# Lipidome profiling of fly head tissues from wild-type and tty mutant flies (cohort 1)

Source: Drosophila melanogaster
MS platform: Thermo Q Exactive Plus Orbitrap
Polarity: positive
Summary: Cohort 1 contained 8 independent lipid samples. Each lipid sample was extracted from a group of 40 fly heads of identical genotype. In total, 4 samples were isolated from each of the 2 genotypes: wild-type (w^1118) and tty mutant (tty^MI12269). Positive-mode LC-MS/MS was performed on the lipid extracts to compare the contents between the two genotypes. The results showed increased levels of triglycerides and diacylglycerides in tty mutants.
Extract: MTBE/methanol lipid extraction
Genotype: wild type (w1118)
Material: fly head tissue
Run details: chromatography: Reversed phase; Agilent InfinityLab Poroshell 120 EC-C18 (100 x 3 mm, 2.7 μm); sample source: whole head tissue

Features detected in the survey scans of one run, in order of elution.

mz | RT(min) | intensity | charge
326.378 | 8.51 | 1.3e5 | -
544.264 | 8.51 | 8.3e4 | 1
380.279 | 8.51 | 8.3e4 | -
328.248 | 8.51 | 8.0e4 | -
415.143 | 8.51 | 7.8e4 | -
421.299 | 8.51 | 7.5e4 | -
405.186 | 8.51 | 6.9e4 | -
522.249 | 8.51 | 6.0e4 | -
414.285 | 8.52 | 6.8e4 | -
579.293 | 8.53 | 2.1e5 | -
738.463 | 8.53 | 2.0e5 | -
371.327 | 8.53 | 1.8e5 | 1
558.375 | 8.53 | 9.1e4 | -
405.249 | 8.53 | 6.0e4 | -
621.324 | 8.53 | 5.5e4 | -
420.295 | 8.53 | 3.3e5 | -
339.158 | 8.53 | 2.8e5 | -
301.141 | 8.53 | 2.8e5 | 1
600.468 | 8.53 | 2.1e5 | -
419.275 | 8.53 | 1.4e5 | -
381.256 | 8.53 | 8.9e4 | -
436.317 | 8.53 | 6.5e4 | -
301.237 | 8.53 | 6.3e4 | -
804.489 | 8.53 | 5.3e4 | -
331.340 | 8.53 | 5.1e4 | -
488.358 | 8.54 | 5.4e5 | 1
400.181 | 8.54 | 2.1e5 | 1
366.263 | 8.54 | 2.1e5 | 1
324.217 | 8.54 | 1.4e5 | 1
644.494 | 8.54 | 7.7e4 | 1
661.355 | 8.54 | 7.6e4 | -
386.211 | 8.54 | 5.3e4 | -
345.228 | 8.55 | 8.2e4 | -
336.282 | 8.55 | 6.5e4 | -
361.003 | 8.55 | 5.1e4 | -
330.336 | 8.56 | 1.8e5 | -
371.101 | 8.56 | 7.0e4 | -
483.419 | 8.57 | 2.3e5 | -
497.434 | 8.57 | 1.3e5 | -
408.286 | 8.57 | 1.0e5 | -
490.374 | 8.57 | 5.3e4 | -
352.306 | 8.58 | 4.5e5 | 1
340.161 | 8.58 | 5.0e4 | -
335.279 | 8.59 | 2.6e5 | -
386.326 | 8.59 | 1.7e5 | -
349.181 | 8.59 | 1.6e5 | -
389.111 | 8.59 | 1.6e5 | 1
444.332 | 8.60 | 4.1e5 | 1
344.225 | 8.60 | 2.9e5 | -
509.287 | 8.60 | 2.0e5 | 1
440.337 | 8.60 | 9.9e4 | -
490.290 | 8.60 | 7.8e4 | -
601.471 | 8.60 | 7.2e4 | -
531.269 | 8.60 | 4.9e4 | -
491.277 | 8.61 | 1.2e5 | 1
332.316 | 8.62 | 7.9e4 | -
371.163 | 8.62 | 6.6e4 | -
484.422 | 8.62 | 6.4e4 | -
556.442 | 8.63 | 4.0e5 | 1
515.424 | 8.63 | 6.7e4 | 1
453.219 | 8.63 | 5.4e4 | -
469.403 | 8.64 | 1.2e5 | 1
316.240 | 8.64 | 1.1e5 | 1
343.332 | 8.64 | 6.4e4 | -
336.274 | 8.65 | 9.1e4 | -
335.258 | 8.65 | 8.2e4 | -
313.158 | 8.66 | 1.9e5 | 1
311.164 | 8.66 | 5.0e4 | -
518.324 | 8.68 | 4.2e5 | -
345.185 | 8.68 | 1.5e5 | -
366.300 | 8.68 | 8.0e4 | -
347.220 | 8.68 | 6.7e4 | -
369.182 | 8.69 | 2.8e5 | 1
327.337 | 8.69 | 2.1e5 | -
332.172 | 8.69 | 1.4e5 | -
341.352 | 8.69 | 1.0e5 | -
353.151 | 8.70 | 2.4e5 | -
311.179 | 8.70 | 1.4e5 | 1
512.416 | 8.71 | 3.8e5 | 1
400.306 | 8.71 | 1.8e5 | -
519.328 | 8.71 | 1.2e5 | -
573.303 | 8.71 | 1.2e5 | -
365.230 | 8.71 | 5.3e4 | -
448.243 | 8.72 | 1.1e5 | 1
331.169 | 8.72 | 4.7e5 | -
354.154 | 8.72 | 7.9e4 | -
392.258 | 8.72 | 6.5e4 | -
442.353 | 8.72 | 6.1e4 | -
346.216 | 8.73 | 2.2e5 | -
364.227 | 8.73 | 1.7e5 | -
555.293 | 8.73 | 1.3e5 | 1
376.227 | 8.73 | 9.1e4 | -
469.393 | 8.76 | 1.1e5 | -
312.261 | 8.76 | 7.6e4 | -
373.350 | 8.76 | 5.6e4 | -
328.340 | 8.77 | 4.9e4 | -
321.240 | 8.78 | 4.5e5 | -
311.258 | 8.78 | 4.1e5 | -
468.389 | 8.78 | 3.0e5 | -
356.247 | 8.78 | 2.6e5 | -
670.327 | 8.78 | 1.5e5 | 1
341.154 | 8.78 | 1.2e5 | -
498.282 | 8.78 | 1.0e5 | 1
446.324 | 8.78 | 6.2e4 | -
317.247 | 8.78 | 5.6e4 | -
372.347 | 8.79 | 2.6e5 | -
498.259 | 8.79 | 2.5e5 | -
339.289 | 8.79 | 1.7e5 | -
356.279 | 8.79 | 1.5e5 | 1
652.134 | 8.79 | 6.0e4 | -
361.184 | 8.79 | 6.0e4 | -
402.358 | 8.80 | 9.7e4 | 1
360.362 | 8.81 | 1.3e5 | -
322.243 | 8.82 | 9.3e4 | -
356.352 | 8.82 | 7.6e4 | -
516.306 | 8.84 | 4.6e5 | 1
350.290 | 8.84 | 4.9e4 | -
650.138 | 8.85 | 2.0e5 | 1
467.277 | 8.85 | 1.6e5 | -
412.342 | 8.85 | 1.4e5 | -
499.262 | 8.85 | 6.3e4 | -
569.302 | 8.85 | 6.1e4 | -
394.329 | 8.85 | 9.1e4 | -
590.426 | 8.85 | 5.2e4 | -
485.287 | 8.86 | 2.8e5 | -
317.208 | 8.86 | 1.0e5 | -
664.430 | 8.86 | 7.5e4 | -
327.253 | 8.86 | 6.0e4 | -
507.269 | 8.86 | 5.5e4 | -
424.363 | 8.87 | 2.3e5 | -
370.331 | 8.87 | 9.3e4 | 1
708.456 | 8.87 | 5.9e4 | -
400.273 | 8.88 | 2.0e5 | -
600.322 | 8.88 | 8.9e4 | -
486.291 | 8.89 | 7.6e4 | -
621.301 | 8.89 | 7.2e4 | -
337.214 | 8.89 | 5.8e4 | -
357.250 | 8.89 | 5.1e4 | -
683.210 | 8.90 | 1.7e5 | 1
383.246 | 8.90 | 1.2e5 | 1
584.473 | 8.90 | 5.9e4 | -
312.253 | 8.91 | 5.4e5 | 1
678.254 | 8.91 | 3.6e5 | 1
599.319 | 8.91 | 3.0e5 | -
475.262 | 8.91 | 2.7e5 | -
581.308 | 8.91 | 2.5e5 | 1
550.245 | 8.91 | 9.6e4 | -
546.400 | 8.91 | 7.5e4 | 1
340.285 | 8.91 | 6.1e4 | -
418.295 | 8.91 | 5.4e4 | -
395.400 | 8.91 | 2.1e5 | 1
303.289 | 8.91 | 1.5e5 | 1
620.404 | 8.91 | 1.0e5 | -
434.267 | 8.91 | 9.9e4 | -
540.447 | 8.91 | 9.5e4 | 1
425.366 | 8.91 | 5.8e4 | -
353.353 | 8.91 | 5.5e4 | -
904.550 | 8.91 | 5.3e4 | -
496.241 | 8.92 | 1.4e5 | -
449.254 | 8.92 | 1.0e5 | -
471.236 | 8.93 | 6.6e4 | -
364.342 | 8.94 | 2.5e5 | -
452.394 | 8.94 | 1.5e5 | -
576.378 | 8.94 | 1.4e5 | 1
903.547 | 8.94 | 1.1e5 | -
426.218 | 8.94 | 9.6e4 | -
445.302 | 8.94 | 9.1e4 | -
490.233 | 8.94 | 7.7e4 | -
363.196 | 8.94 | 6.0e4 | -
358.241 | 8.95 | 1.8e5 | -
496.421 | 8.95 | 1.6e5 | 1
525.302 | 8.95 | 1.6e5 | 1
493.281 | 8.95 | 7.5e4 | -
391.342 | 8.95 | 4.9e4 | -
488.325 | 8.96 | 4.7e5 | 1
644.494 | 8.96 | 6.2e4 | 1
329.159 | 8.97 | 5.3e5 | 1
425.214 | 8.97 | 4.3e5 | -
444.299 | 8.97 | 4.0e5 | -
448.291 | 8.97 | 3.3e5 | 1
532.351 | 8.97 | 3.1e5 | 1
320.316 | 8.97 | 2.1e5 | -
476.322 | 8.97 | 1.2e5 | -
347.315 | 8.97 | 1.1e5 | -
546.280 | 8.97 | 6.1e4 | -
365.345 | 8.97 | 5.7e4 | -
408.368 | 8.97 | 1.6e5 | 1
380.337 | 8.97 | 1.2e5 | -
329.211 | 8.97 | 1.1e5 | -
502.373 | 8.97 | 8.0e4 | -
676.463 | 8.97 | 5.6e4 | -
366.321 | 8.99 | 8.3e4 | -
405.238 | 9.00 | 1.1e5 | -
483.327 | 9.01 | 6.7e4 | -
600.468 | 9.03 | 1.0e5 | -
422.324 | 9.04 | 9.5e4 | -
511.303 | 9.04 | 3.0e5 | 1
482.324 | 9.04 | 2.4e5 | -
406.308 | 9.04 | 6.5e4 | -
367.167 | 9.04 | 5.7e4 | -
346.331 | 9.05 | 1.8e5 | 1
595.318 | 9.05 | 1.1e5 | 1
929.563 | 9.05 | 5.4e4 | -
493.292 | 9.06 | 1.5e5 | -
533.285 | 9.06 | 7.2e4 | -
353.266 | 9.07 | 5.4e4 | -
396.347 | 9.07 | 4.9e4 | -
313.159 | 9.08 | 7.1e4 | -
632.437 | 9.08 | 6.5e4 | -
670.327 | 9.09 | 8.4e4 | -
374.326 | 9.09 | 6.2e4 | -
313.154 | 9.10 | 6.7e4 | 1
310.207 | 9.10 | 6.0e4 | -
440.277 | 9.11 | 2.3e5 | 1
653.300 | 9.11 | 1.0e5 | -
301.216 | 9.11 | 7.6e4 | 1
458.347 | 9.11 | 6.6e4 | -
337.156 | 9.12 | 4.1e5 | 1
309.203 | 9.12 | 3.8e5 | -
301.237 | 9.12 | 2.3e5 | 1
323.219 | 9.12 | 2.1e5 | 1
322.295 | 9.12 | 1.4e5 | 1
360.232 | 9.12 | 1.2e5 | -
332.201 | 9.13 | 3.9e5 | 1
314.190 | 9.13 | 1.7e5 | 1
332.279 | 9.13 | 1.6e5 | 1
345.227 | 9.13 | 5.4e4 | -
353.130 | 9.15 | 8.8e4 | -
318.264 | 9.15 | 6.8e4 | -
311.294 | 9.16 | 2.0e5 | -
483.286 | 9.17 | 5.7e4 | -
305.268 | 9.18 | 1.3e5 | -
310.238 | 9.18 | 9.3e4 | 1
383.198 | 9.19 | 1.2e5 | -
414.321 | 9.19 | 7.9e4 | -
513.419 | 9.19 | 5.8e4 | -
459.310 | 9.19 | 5.2e4 | -
588.411 | 9.20 | 8.2e4 | 1
406.274 | 9.20 | 6.5e4 | -
347.220 | 9.21 | 9.3e4 | -
461.304 | 9.22 | 8.0e4 | -
470.246 | 9.22 | 7.4e4 | -
509.343 | 9.22 | 7.2e4 | -
480.157 | 9.22 | 6.9e4 | 1
346.295 | 9.22 | 4.9e4 | -
369.125 | 9.23 | 2.4e5 | -
522.257 | 9.23 | 2.4e5 | -
337.274 | 9.23 | 2.2e5 | 1
481.300 | 9.23 | 1.2e5 | -
323.255 | 9.23 | 1.2e5 | 1
977.561 | 9.23 | 1.0e5 | 1
497.267 | 9.23 | 5.8e4 | 2
955.578 | 9.23 | 3.6e5 | 1
312.362 | 9.23 | 2.2e5 | -
325.159 | 9.23 | 1.7e5 | 1
334.295 | 9.23 | 1.4e5 | 1
460.282 | 9.23 | 1.2e5 | 1
376.342 | 9.23 | 8.3e4 | 1
319.190 | 9.23 | 6.4e4 | -
598.243 | 9.23 | 5.7e4 | -
621.274 | 9.23 | 5.3e4 | 1
523.348 | 9.23 | 5.0e4 | -
346.216 | 9.24 | 4.1e5 | -
306.264 | 9.24 | 3.7e5 | 1
468.390 | 9.24 | 2.3e5 | -
516.240 | 9.24 | 1.2e5 | -
576.261 | 9.24 | 1.0e5 | 1
456.230 | 9.24 | 7.4e4 | -
328.321 | 9.24 | 6.1e4 | 1
999.543 | 9.24 | 5.8e4 | 1
532.212 | 9.24 | 5.2e4 | -
463.131 | 9.25 | 1.3e5 | 1
822.493 | 9.25 | 8.1e4 | 1
844.475 | 9.25 | 8.0e4 | -
508.340 | 9.26 | 1.9e5 | -
516.249 | 9.26 | 1.6e5 | 1
448.339 | 9.26 | 8.6e4 | 1
313.366 | 9.26 | 5.8e4 | -
368.316 | 9.27 | 1.3e5 | -
433.216 | 9.27 | 6.3e4 | 1
311.219 | 9.28 | 1.0e5 | -
658.510 | 9.28 | 6.3e4 | -
370.128 | 9.28 | 6.0e4 | -
362.326 | 9.28 | 5.5e4 | -
309.182 | 9.29 | 5.5e4 | -
469.393 | 9.29 | 6.7e4 | -
340.248 | 9.30 | 7.5e4 | -
311.179 | 9.31 | 2.7e5 | -
358.368 | 9.31 | 1.4e5 | -
511.450 | 9.32 | 2.2e5 | 1
367.189 | 9.32 | 1.4e5 | -
497.435 | 9.32 | 1.3e5 | 1
621.333 | 9.32 | 8.5e4 | -
338.232 | 9.32 | 7.1e4 | -
370.295 | 9.33 | 1.1e5 | -
350.305 | 9.33 | 5.1e4 | 1
307.190 | 9.34 | 5.0e4 | -
466.293 | 9.35 | 4.2e5 | 1
525.466 | 9.35 | 1.4e5 | -
614.484 | 9.35 | 8.8e4 | -
509.331 | 9.35 | 5.5e4 | -
330.300 | 9.36 | 1.1e5 | 1
339.250 | 9.36 | 8.8e4 | 1
523.260 | 9.36 | 7.8e4 | -
312.183 | 9.36 | 6.9e4 | -
544.384 | 9.36 | 6.5e4 | -
574.454 | 9.36 | 6.2e4 | 1
424.363 | 9.36 | 2.4e5 | 1
341.305 | 9.36 | 1.6e5 | -
397.201 | 9.36 | 9.6e4 | 1
402.321 | 9.36 | 5.4e4 | -
399.358 | 9.38 | 1.1e5 | 1
321.206 | 9.38 | 5.4e4 | -
414.358 | 9.39 | 1.4e5 | -
326.269 | 9.40 | 3.3e5 | -
399.394 | 9.40 | 9.9e4 | -
487.320 | 9.40 | 8.0e4 | -
331.224 | 9.40 | 7.0e4 | -
387.310 | 9.40 | 6.1e4 | -
455.457 | 9.40 | 5.9e4 | 1
323.294 | 9.40 | 5.6e4 | -
337.329 | 9.41 | 3.3e5 | 1
319.299 | 9.41 | 7.8e4 | 1
314.342 | 9.41 | 6.7e4 | -
376.318 | 9.42 | 2.4e5 | 1
363.287 | 9.42 | 5.3e4 | -
570.457 | 9.43 | 1.5e5 | 1
441.441 | 9.43 | 8.8e4 | -
668.311 | 9.43 | 6.9e4 | -
740.441 | 9.43 | 5.9e4 | -
354.336 | 9.43 | 5.8e4 | 1
307.224 | 9.46 | 7.2e4 | -
475.297 | 9.47 | 1.9e5 | -
355.190 | 9.47 | 1.0e5 | 1
327.272 | 9.47 | 7.1e4 | -
408.345 | 9.48 | 1.2e5 | -
372.217 | 9.48 | 1.0e5 | -
656.347 | 9.48 | 9.1e4 | -
493.327 | 9.48 | 5.6e4 | -
509.302 | 9.48 | 5.2e4 | -
386.363 | 9.49 | 3.8e5 | 1
313.158 | 9.49 | 1.4e5 | -
363.310 | 9.49 | 7.9e4 | 1
583.324 | 9.49 | 1.1e5 | -
476.300 | 9.49 | 7.0e4 | -
353.264 | 9.49 | 6.9e4 | -
380.337 | 9.50 | 2.1e5 | 1
601.335 | 9.50 | 9.6e4 | 1
526.431 | 9.51 | 1.9e5 | 1
384.217 | 9.51 | 8.0e4 | -
499.260 | 9.51 | 5.3e4 | -
492.324 | 9.52 | 1.6e5 | -
354.178 | 9.53 | 2.4e5 | 1
552.261 | 9.53 | 1.0e5 | 1
931.579 | 9.53 | 6.6e4 | -
526.314 | 9.54 | 2.2e5 | -
907.578 | 9.54 | 2.2e5 | 1
534.364 | 9.54 | 9.4e4 | 1
313.274 | 9.55 | 2.6e5 | 1
436.282 | 9.55 | 2.1e5 | 1
498.257 | 9.55 | 2.1e5 | -
393.181 | 9.55 | 1.9e5 | 1
430.389 | 9.55 | 1.1e5 | 1
492.248 | 9.55 | 1.2e5 | 1
304.321 | 9.55 | 9.4e4 | -
539.319 | 9.55 | 7.8e4 | -
929.561 | 9.55 | 7.4e4 | 1
398.233 | 9.56 | 3.2e5 | -
597.333 | 9.56 | 1.6e5 | 1
440.280 | 9.57 | 1.4e5 | 1
344.316 | 9.57 | 1.0e5 | -
955.576 | 9.58 | 5.8e4 | -
384.278 | 9.59 | 1.3e5 | -
399.236 | 9.59 | 9.4e4 | -
336.311 | 9.60 | 4.1e5 | 1
339.289 | 9.60 | 2.8e5 | 1
482.405 | 9.60 | 2.8e5 | 1
391.130 | 9.60 | 1.5e5 | -
527.317 | 9.60 | 5.9e4 | -
551.381 | 9.61 | 4.7e5 | 1
319.284 | 9.62 | 2.8e5 | 1
316.284 | 9.62 | 1.4e5 | -
306.300 | 9.62 | 9.8e4 | -
314.269 | 9.62 | 9.6e4 | 1
319.224 | 9.62 | 7.0e4 | -
528.393 | 9.63 | 2.4e5 | -
371.101 | 9.63 | 8.9e4 | -
632.392 | 9.64 | 8.2e4 | -
303.253 | 9.65 | 2.7e5 | 1
374.303 | 9.65 | 2.0e5 | -
505.267 | 9.65 | 7.6e4 | -
406.389 | 9.65 | 6.0e4 | -
363.172 | 9.66 | 2.9e5 | -
325.235 | 9.66 | 2.8e5 | 1
465.296 | 9.66 | 2.1e5 | -
408.230 | 9.66 | 1.4e5 | -
423.431 | 9.66 | 1.4e5 | 1
436.261 | 9.66 | 8.2e4 | -
454.445 | 9.66 | 6.9e4 | -
464.358 | 9.67 | 1.8e5 | 1
